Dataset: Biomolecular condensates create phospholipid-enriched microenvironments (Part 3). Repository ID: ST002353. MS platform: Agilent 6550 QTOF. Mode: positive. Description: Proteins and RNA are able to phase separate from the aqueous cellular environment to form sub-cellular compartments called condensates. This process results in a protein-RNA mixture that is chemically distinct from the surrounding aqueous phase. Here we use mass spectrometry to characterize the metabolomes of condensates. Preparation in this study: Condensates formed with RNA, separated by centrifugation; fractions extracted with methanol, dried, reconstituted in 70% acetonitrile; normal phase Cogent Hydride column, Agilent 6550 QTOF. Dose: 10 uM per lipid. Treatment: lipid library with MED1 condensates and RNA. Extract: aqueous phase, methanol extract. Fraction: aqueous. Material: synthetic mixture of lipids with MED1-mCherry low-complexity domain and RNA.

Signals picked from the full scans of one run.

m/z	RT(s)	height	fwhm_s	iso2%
342.015	557	1.3e4	67	-
469.399	557	6.2e3	42	-
441.402	557	4.8e3	18	-
348.184	557	4.5e3	6	-
429.367	557	4.1e3	16	-
545.504	558	4.7e4	13	-
138.091	558	3.7e4	68	-
188.128	558	2.8e4	10	-
174.149	558	2.7e4	14	-
343.225	558	2.2e4	58	-
262.180	558	2.1e4	17	-
343.258	558	1.8e4	55	-
355.296	558	1.7e4	93	-
385.306	558	1.6e4	68	-
543.488	558	1.1e4	9	-
401.301	558	1.1e4	49	-
411.360	558	9.8e3	52	-
345.237	558	8.4e3	35	-
287.227	558	8.3e3	16	-
413.371	558	7.4e3	46	-
332.109	558	6.5e3	8	-
399.282	558	4.6e3	4	-
337.062	558	4.6e3	5	-
468.967	558	4.4e3	8	-
415.241	558	4.1e3	27	-
340.225	558	3.7e3	5	-
473.265	559	4.8e4	111	-
106.049	559	3.4e4	9	-
461.359	559	3.3e4	66	-
371.254	559	2.4e4	68	-
146.081	559	1.3e4	11	-
373.268	559	9.9e3	49	-
410.472	559	7.9e3	8	-
443.347	559	6.9e3	44	-
449.337	559	5.6e3	38	-
304.286	559	5.5e3	5	-
416.230	559	5.4e3	5	-
398.224	559	4.7e3	4	-
119.088	559	4.5e3	15	-
721.507	560	1.7e4	76	-
